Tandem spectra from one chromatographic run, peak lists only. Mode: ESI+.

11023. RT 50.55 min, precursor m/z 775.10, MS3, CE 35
(718.3377,100), (719.0005,43), (661.7890,16), (669.0605,14), (709.3425,11), (700.8741,8), (725.5045,7), (761.5692,6), (704.3884,6), (670.7974,6)

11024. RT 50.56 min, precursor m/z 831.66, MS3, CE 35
(775.1346,100), (718.4068,29), (782.0711,14), (766.5494,14), (817.7358,13), (725.4676,9), (808.8375,9), (761.0881,9), (741.4585,8), (660.6219,6)

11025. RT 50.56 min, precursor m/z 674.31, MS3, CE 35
(545.3774,100), (646.3657,92), (575.0430,91), (630.5866,34), (629.3649,32), (460.1995,12), (598.2924,11), (501.3256,10), (444.3510,9), (626.5007,9)

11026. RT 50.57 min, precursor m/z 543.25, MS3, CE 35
(515.2408,100), (508.4687,63), (498.3787,40), (414.1184,25), (312.0718,21), (334.6891,19), (525.3062,18), (322.0244,14), (328.1041,12), (373.7239,9)

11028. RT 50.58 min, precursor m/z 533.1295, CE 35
(271.0811,100)

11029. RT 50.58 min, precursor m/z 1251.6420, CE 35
(1236.7986,100), (1146.4888,61), (455.1921,57), (1129.8225,45), (1197.2590,45), (536.4583,37), (1103.8926,34), (1075.5215,29), (452.2607,25), (611.2973,23)

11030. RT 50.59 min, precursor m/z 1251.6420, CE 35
(1209.5615,100), (1121.4037,58), (1202.2039,54), (1208.1921,48), (1095.2146,39), (1187.5031,30), (1137.5103,28), (1184.3540,27), (987.4814,27), (456.3127,27)

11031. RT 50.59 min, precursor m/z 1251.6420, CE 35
(1235.5814,100), (1209.7131,93), (1231.0769,90), (1136.2292,64), (799.5136,46), (1084.0496,44), (1172.7544,41), (1147.7327,34), (1212.6858,32), (851.4657,32)

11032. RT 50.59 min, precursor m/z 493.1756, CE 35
(320.1849,100), (475.3869,15), (205.0810,6), (474.2133,5), (388.4435,5), (447.4153,4)

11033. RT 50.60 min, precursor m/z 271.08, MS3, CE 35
(215.1311,100), (243.1680,57), (153.0058,44), (149.0506,31), (253.1593,26), (159.0564,12), (225.0760,10), (145.0264,8), (187.0085,7), (203.1667,5)

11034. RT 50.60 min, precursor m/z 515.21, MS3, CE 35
(337.2476,100), (497.1002,90), (379.1903,74), (271.0460,64), (353.1161,60), (295.2165,52), (397.2151,32), (325.0494,21), (361.1332,14), (413.2611,12)

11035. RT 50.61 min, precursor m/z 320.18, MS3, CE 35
(302.0891,100), (284.1290,23), (285.1161,15), (205.0669,13), (274.1427,11), (260.2378,4), (188.1062,4)

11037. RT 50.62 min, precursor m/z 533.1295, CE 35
(271.0730,100)

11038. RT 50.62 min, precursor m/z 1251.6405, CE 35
(388.3443,100), (914.4911,98), (1234.5743,83), (1134.6073,82), (643.3438,77), (1176.0679,75), (902.3252,72), (911.8135,68), (976.6902,58), (1207.7524,52)

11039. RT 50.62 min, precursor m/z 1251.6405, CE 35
(1214.5540,100), (1137.5974,75), (1212.9084,61), (1193.9529,59), (1231.2825,58), (1236.4454,50), (1147.7129,43), (1152.3636,42), (1195.0206,42), (1065.0901,38)

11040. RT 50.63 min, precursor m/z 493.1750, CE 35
(320.1285,100), (475.1535,17), (205.0412,15), (188.0854,5), (302.1224,4)

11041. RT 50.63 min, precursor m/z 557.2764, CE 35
(442.1670,100), (263.1559,22), (397.2300,15), (295.1052,12), (539.2586,4)

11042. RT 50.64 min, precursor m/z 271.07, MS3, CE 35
(215.0339,100), (152.9818,60), (243.1631,52), (148.9747,36), (253.0957,32), (158.9673,12), (225.2179,10), (144.9845,9), (229.0490,8), (197.0967,6)

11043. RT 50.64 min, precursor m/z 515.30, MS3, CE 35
(337.2365,100), (379.2028,73), (497.2349,45), (353.1420,33), (295.2389,27), (271.0660,25), (397.2263,23), (415.3208,20), (349.2697,17), (361.1439,16)

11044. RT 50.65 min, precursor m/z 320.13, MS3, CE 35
(302.2373,100), (284.1311,36), (285.2021,10), (204.9915,10), (260.2596,7), (274.1376,6)

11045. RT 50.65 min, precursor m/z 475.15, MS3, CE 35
(271.2303,100), (447.2302,98), (302.1512,98), (159.0117,35), (457.3921,25), (284.2487,20), (206.0333,18), (431.3017,14), (432.4632,14), (429.2975,5)

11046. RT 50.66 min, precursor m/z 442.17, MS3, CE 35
(295.0336,100), (397.1396,72), (267.2826,7)

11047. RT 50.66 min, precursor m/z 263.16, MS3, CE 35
(115.9896,100), (120.0503,18)

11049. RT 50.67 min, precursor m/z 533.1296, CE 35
(271.0645,100)

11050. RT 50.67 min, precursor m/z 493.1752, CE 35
(320.1198,100), (205.0822,23), (475.2834,12), (187.9553,10), (449.0148,6), (483.5821,5), (280.7926,5), (302.0865,4)

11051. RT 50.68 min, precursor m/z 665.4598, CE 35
(326.1702,100), (550.3649,63), (439.2647,24), (211.1062,18), (437.3221,10), (522.3621,9), (647.2954,7)

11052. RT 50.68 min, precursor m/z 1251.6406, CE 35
(1025.4603,100), (753.8876,96), (973.7365,91), (1190.0161,90), (767.3101,85), (906.6321,80), (1091.4236,72), (1082.6346,67), (974.7295,64), (1111.6658,63)

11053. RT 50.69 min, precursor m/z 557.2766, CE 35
(442.1182,100), (263.0943,27), (397.1848,16), (295.0355,13)

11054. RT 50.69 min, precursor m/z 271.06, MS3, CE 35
(215.0430,100), (243.0993,62), (152.8940,54), (253.1217,33), (149.0186,27), (145.0603,11), (159.0424,9), (229.0920,9), (203.0556,6), (224.9765,6)

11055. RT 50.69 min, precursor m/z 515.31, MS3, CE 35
(379.1763,100), (353.1260,66), (337.0308,59), (497.3604,59), (295.1900,47), (478.9500,26), (361.1931,24), (349.4235,10), (397.2921,10), (415.4161,10)

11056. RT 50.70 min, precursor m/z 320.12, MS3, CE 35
(302.2229,100), (284.0993,24), (274.1602,22), (303.2938,6), (285.1525,5), (204.8452,4)

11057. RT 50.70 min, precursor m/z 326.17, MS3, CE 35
(211.0142,100), (183.1169,7)

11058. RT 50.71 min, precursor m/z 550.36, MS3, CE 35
(437.3133,100), (522.3951,44), (408.1956,9), (409.2561,6), (324.2164,6), (532.3839,6), (505.3239,5)

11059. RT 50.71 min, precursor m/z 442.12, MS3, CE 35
(295.1359,100), (397.1519,76), (267.1232,4)

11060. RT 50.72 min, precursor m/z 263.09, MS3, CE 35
(115.9442,100), (119.9974,33), (245.9910,10), (217.1164,6)

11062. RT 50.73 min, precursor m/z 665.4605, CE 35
(326.2673,100), (550.3220,60), (211.0838,18), (439.4091,11), (522.3166,9)

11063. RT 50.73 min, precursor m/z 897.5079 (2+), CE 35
(775.5488,100), (832.0539,71), (719.0124,42), (726.0826,13), (1450.7480,9), (761.6185,7), (662.4211,6), (1451.7192,5), (1550.7401,5), (766.5197,5)

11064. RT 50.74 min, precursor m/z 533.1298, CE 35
(271.0910,100), (272.1815,13), (515.1542,4)

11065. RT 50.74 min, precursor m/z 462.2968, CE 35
(297.1099,100), (269.1988,54), (156.0532,15), (331.1790,14), (303.2495,8), (313.1812,6), (444.4139,5), (279.1137,5)

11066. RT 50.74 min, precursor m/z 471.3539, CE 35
(340.1258,100), (245.1179,57), (226.9788,39), (453.2783,32), (295.1989,24), (425.2024,11)

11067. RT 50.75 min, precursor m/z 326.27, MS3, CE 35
(210.9966,100), (183.1271,7)

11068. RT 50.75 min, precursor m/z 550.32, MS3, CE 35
(437.2541,100), (522.4864,35), (324.3395,7), (532.4872,5)

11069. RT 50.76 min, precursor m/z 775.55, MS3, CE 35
(718.8083,100), (662.4058,43), (725.8818,16), (709.8926,13), (669.3511,12), (719.5175,12), (722.3687,8), (536.3586,8), (653.3973,7), (715.5228,7)

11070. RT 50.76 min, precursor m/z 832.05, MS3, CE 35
(775.4717,100), (718.8322,18), (817.9499,11), (766.5073,10), (782.5517,9), (716.9172,8), (662.3615,8), (709.6849,7), (721.7829,6), (726.0551,5)

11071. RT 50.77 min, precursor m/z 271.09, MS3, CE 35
(215.0523,100), (243.0542,61), (152.9459,54), (148.9591,34), (252.9831,27), (159.0266,13), (225.1549,10), (229.1797,7), (244.0623,6), (187.1647,6)

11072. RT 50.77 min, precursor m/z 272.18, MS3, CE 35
(216.1425,100), (254.1527,46), (244.2007,45), (153.9897,40), (150.1777,24), (148.9485,21), (153.0201,16), (215.1529,16), (226.1077,11), (146.1309,10)

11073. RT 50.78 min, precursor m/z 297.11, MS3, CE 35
(269.1409,100), (156.1023,8)

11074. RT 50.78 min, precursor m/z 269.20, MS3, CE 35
(156.0079,100)

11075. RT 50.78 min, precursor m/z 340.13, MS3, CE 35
(227.1056,100), (295.2061,61)

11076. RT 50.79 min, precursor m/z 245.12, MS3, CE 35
(199.1590,100), (85.8572,44), (227.0143,26), (132.0386,13), (217.2857,8)

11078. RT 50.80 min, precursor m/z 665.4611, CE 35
(326.1853,100), (550.3791,69), (211.0695,17), (439.3362,10), (522.4085,8)

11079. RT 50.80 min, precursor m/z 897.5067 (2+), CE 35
(775.5446,100), (832.0947,66), (719.0754,30), (726.0751,13), (1450.7567,10), (1549.8533,7), (662.4759,7), (1451.8945,6), (669.2543,5)

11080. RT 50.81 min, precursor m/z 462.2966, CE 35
(297.1315,100), (269.2112,54), (156.0913,23), (331.1819,12), (303.0709,7), (279.2919,7), (444.2859,5), (313.2072,5)

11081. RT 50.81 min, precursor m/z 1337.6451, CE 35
(1189.3152,100), (514.4564,97), (960.0846,88), (1225.9586,78), (1173.8132,76), (1235.2810,75), (1237.1543,71), (1083.4954,65), (1077.1091,62), (976.8127,53)

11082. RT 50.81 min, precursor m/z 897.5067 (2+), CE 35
(775.9980,100), (832.5381,75), (775.3445,53), (831.9050,51), (719.4632,31), (718.8607,19), (726.1476,19), (1450.7965,12), (1451.7118,11), (662.5981,11)

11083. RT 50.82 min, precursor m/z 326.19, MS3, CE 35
(211.0104,100), (183.0955,9)

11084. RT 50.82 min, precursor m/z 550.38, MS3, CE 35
(437.2988,100), (522.3439,53), (409.3954,14), (324.2770,13), (408.2568,7), (505.1717,6), (463.1260,5)

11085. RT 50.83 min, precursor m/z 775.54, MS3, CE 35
(718.9380,100), (662.2962,26), (710.0471,16), (725.8665,12), (722.2659,12), (669.3482,7), (761.5402,6), (662.9881,5), (715.5838,5), (607.2315,4)

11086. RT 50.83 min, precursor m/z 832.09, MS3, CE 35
(775.3442,100), (718.8414,38), (782.2397,12), (775.9683,12), (725.8830,11), (722.3607,11), (717.0112,6), (766.3183,5), (761.6183,5), (810.3867,5)

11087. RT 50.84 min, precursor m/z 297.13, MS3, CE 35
(269.0848,100), (156.0576,10)

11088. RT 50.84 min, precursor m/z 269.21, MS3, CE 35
(156.1045,100)

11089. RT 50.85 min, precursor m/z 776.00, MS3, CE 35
(719.0574,100), (662.5579,33), (761.7791,11), (722.3809,10), (710.3472,7), (705.3376,6), (653.4949,6), (669.4252,5), (725.8821,5), (726.5051,5)

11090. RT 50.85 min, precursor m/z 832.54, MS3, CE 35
(775.5921,100), (718.8256,34), (719.4901,15), (766.6000,14), (725.8803,11), (722.3493,11), (662.5012,11), (723.4169,6), (710.5351,5), (782.5004,5)

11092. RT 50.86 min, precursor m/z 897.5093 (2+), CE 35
(775.3629,100), (831.8746,68), (718.8153,38), (1450.8798,17), (725.9009,16), (662.2665,15), (1549.7537,11), (669.2861,7), (817.9823,6), (782.3603,6)

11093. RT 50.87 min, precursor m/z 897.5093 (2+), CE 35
(775.5550,100), (832.0803,60), (719.0930,26), (726.2685,11), (1450.7458,9), (662.4903,7), (817.9506,5), (728.0898,5), (1549.9773,5), (766.5040,4)

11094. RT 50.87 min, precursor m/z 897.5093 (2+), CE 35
(775.6218,100), (832.1735,83), (719.0840,35), (726.2623,16), (662.5837,11), (1450.7490,10), (776.4860,10), (1550.8146,8), (1451.7836,8), (833.0473,8)

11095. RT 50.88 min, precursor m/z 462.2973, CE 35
(297.1995,100), (269.1778,54), (331.0789,22), (156.1423,21), (313.1882,12), (303.1758,12), (444.2576,7), (279.1824,6)

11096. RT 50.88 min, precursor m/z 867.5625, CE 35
(653.4469,100), (540.2968,84), (522.2086,17), (629.4458,15), (427.2343,14), (635.4401,14), (625.4716,10), (608.3193,9), (495.3394,7), (512.2597,7)

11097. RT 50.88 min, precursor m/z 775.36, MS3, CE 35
(718.8027,100), (662.3973,78), (669.4040,31), (725.9042,22), (704.8134,18), (709.6927,13), (715.5314,8), (752.5468,8), (703.1324,8), (719.5228,8)

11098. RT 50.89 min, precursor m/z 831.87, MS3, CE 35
(775.3552,100), (718.9033,32), (662.3267,20), (722.2697,14), (817.7833,13), (725.9936,10), (809.0081,8), (720.1640,7), (669.3945,5), (709.8439,5)

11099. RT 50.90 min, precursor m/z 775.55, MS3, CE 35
(718.8564,100), (662.2983,28), (715.5070,10), (722.4125,9), (761.4207,9), (709.9515,7), (725.8867,7)

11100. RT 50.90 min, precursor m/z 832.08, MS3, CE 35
(775.3812,100), (718.9649,44), (761.4687,18), (776.1456,18), (782.5589,12), (709.9235,10), (722.3665,10), (766.5093,9), (725.8162,9), (662.5729,8)

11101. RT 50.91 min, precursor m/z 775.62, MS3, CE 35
(719.0328,100), (662.2650,22), (662.9902,9), (705.0218,8), (725.8554,6), (722.3427,5), (762.0896,5), (761.3992,5), (709.9918,5), (669.2706,5)

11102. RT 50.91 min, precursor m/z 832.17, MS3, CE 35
(775.5366,100), (718.8821,36), (722.4549,10), (719.5406,9), (710.2255,8), (818.0589,7), (766.2991,7), (773.3713,6), (782.3179,6), (662.4897,5)

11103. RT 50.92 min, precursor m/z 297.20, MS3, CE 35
(269.0936,100), (156.0507,8)

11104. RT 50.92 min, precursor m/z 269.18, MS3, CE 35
(156.0406,100)

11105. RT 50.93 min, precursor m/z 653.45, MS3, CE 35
(540.3707,100), (635.3184,57), (522.3496,37), (625.4335,27), (608.3065,9), (328.0491,9), (455.5995,8), (423.5173,7), (477.7774,7), (538.5188,6)

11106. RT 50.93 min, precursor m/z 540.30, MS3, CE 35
(512.4023,100), (522.2670,88), (427.2141,82), (342.1016,36), (494.3994,35), (441.2643,35), (423.1725,20), (395.5168,14), (495.2674,14), (381.3621,13)

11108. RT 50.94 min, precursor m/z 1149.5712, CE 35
(1131.5040,100), (946.4277,79), (984.8156,53), (983.7035,52), (1130.8857,50), (1092.5969,48), (1045.8269,45), (795.3146,43), (1128.4215,40), (936.5587,40)

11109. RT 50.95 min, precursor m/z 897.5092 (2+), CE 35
(775.3699,100), (831.8618,99), (718.8654,42), (1450.7666,17), (766.5059,14), (727.8790,13), (662.3427,13), (725.8235,12), (1337.8556,10), (761.4980,8)

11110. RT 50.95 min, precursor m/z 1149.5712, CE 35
(615.3651,100), (439.2849,68), (421.2978,49), (1036.3932,46), (1093.3063,43), (1092.6349,40), (1132.5981,38), (1131.6517,38), (1112.3010,37), (597.4225,37)

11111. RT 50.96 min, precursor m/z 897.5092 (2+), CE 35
(775.6783,100), (832.2192,69), (719.1758,36), (726.1973,12), (776.5110,11), (1451.7194,8), (833.1085,8), (662.4642,7), (1550.8153,7), (1450.6869,6)

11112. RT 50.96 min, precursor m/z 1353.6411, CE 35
(1317.8024,100), (1334.7297,98), (1335.6272,97), (1304.2119,86), (880.0392,67), (573.1890,63), (1309.4061,62), (1019.7667,61), (1315.7939,60), (1000.9603,56)

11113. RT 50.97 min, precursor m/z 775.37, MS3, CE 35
(653.2535,100), (725.9848,65), (550.6422,62), (715.4871,51), (709.9572,49), (712.0359,45), (612.8561,24), (683.3308,20), (718.9839,15), (640.6462,12)

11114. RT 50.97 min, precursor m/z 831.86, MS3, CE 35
(775.4719,100), (718.9747,33), (766.4486,19), (722.5019,18), (809.3914,13), (726.0969,8), (782.5303,8), (817.9982,7), (796.4193,5)

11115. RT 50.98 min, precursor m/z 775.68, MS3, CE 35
(719.0578,100), (662.4949,37), (725.9772,19), (761.5836,10), (669.9282,10), (722.4437,9), (669.2680,8), (606.0812,7), (653.5493,7), (715.4465,5)

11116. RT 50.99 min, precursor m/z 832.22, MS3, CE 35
(776.0514,100), (775.4055,95), (718.9169,45), (719.8014,36), (709.8509,27), (818.2614,23), (607.3411,22), (766.7939,11), (726.2465,11), (723.1956,11)

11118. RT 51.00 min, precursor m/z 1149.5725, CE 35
(1101.0775,100), (956.8231,46), (690.3371,30), (1121.6746,29), (914.3322,28), (871.7874,28), (611.2173,26), (411.3945,25), (739.5551,23), (945.3488,23)

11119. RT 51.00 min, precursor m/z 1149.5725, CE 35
(1132.6537,100), (687.5311,75), (1052.1749,56), (1094.7349,41), (942.6062,39), (662.3950,36), (378.0532,34), (1076.0348,34), (1060.1552,33), (660.4117,33)

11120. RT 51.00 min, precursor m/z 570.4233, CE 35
(439.2062,100), (326.1099,39), (411.2450,25), (552.2852,23), (227.0984,8), (344.2141,6), (213.0840,5), (281.1616,4)

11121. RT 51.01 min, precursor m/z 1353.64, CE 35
(1173.5278,100), (989.5052,90), (1244.3646,74), (1145.6189,63), (1317.8105,54), (1134.8557,50), (1019.5046,49), (1117.7964,47), (934.7406,45), (1334.7354,43)

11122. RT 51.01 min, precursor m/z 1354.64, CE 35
(1275.1111,100), (1280.7566,87), (1290.9697,78), (1154.4510,77), (1315.2423,65), (1029.8204,62), (689.3619,59), (724.5200,55), (1015.7579,50), (1077.0680,49)

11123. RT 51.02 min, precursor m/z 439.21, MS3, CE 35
(411.2465,100), (326.1909,99), (340.1385,22)

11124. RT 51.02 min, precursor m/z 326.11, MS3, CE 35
(227.0661,100), (281.2025,46), (213.0550,13)

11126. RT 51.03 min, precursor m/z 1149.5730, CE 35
(984.7543,100), (902.6730,82), (1103.8804,76), (817.1296,72), (957.4725,70), (1132.3270,65), (1130.8645,54), (1092.7456,52), (963.1643,48), (694.2720,40)

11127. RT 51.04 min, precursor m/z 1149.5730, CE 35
(895.9515,100), (505.2907,57), (591.1925,55), (1131.5967,52), (1132.7875,52), (936.8101,52), (964.8882,49), (987.6539,49), (1045.7334,46), (1133.7874,38)

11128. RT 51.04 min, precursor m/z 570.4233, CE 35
(439.1804,100), (326.1333,38), (411.3799,24), (552.2975,24), (227.0715,9), (344.1397,7), (281.1454,4), (213.1135,4)

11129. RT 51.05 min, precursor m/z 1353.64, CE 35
(1304.2612,100), (1335.4342,52), (1093.8313,44), (1074.7524,28), (1063.4364,25), (1269.7263,19), (1010.8989,19), (799.0049,18), (1230.7073,18), (984.8398,16)

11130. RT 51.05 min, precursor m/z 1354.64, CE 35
(1184.2974,100), (1185.9187,59), (926.6466,51), (1269.0746,50), (1327.3120,47), (1135.5332,45), (502.1954,45), (1266.3501,44), (977.3430,43), (864.5060,42)

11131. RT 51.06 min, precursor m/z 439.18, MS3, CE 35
(411.3075,100), (326.1725,96), (340.1371,16), (394.2500,5)

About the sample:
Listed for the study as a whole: food metagenome, blank sample
Mass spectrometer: LTQ-FT (Thermo Fisher Scientific)
Sample: food: Natto; organism: food metagenome
Dataset: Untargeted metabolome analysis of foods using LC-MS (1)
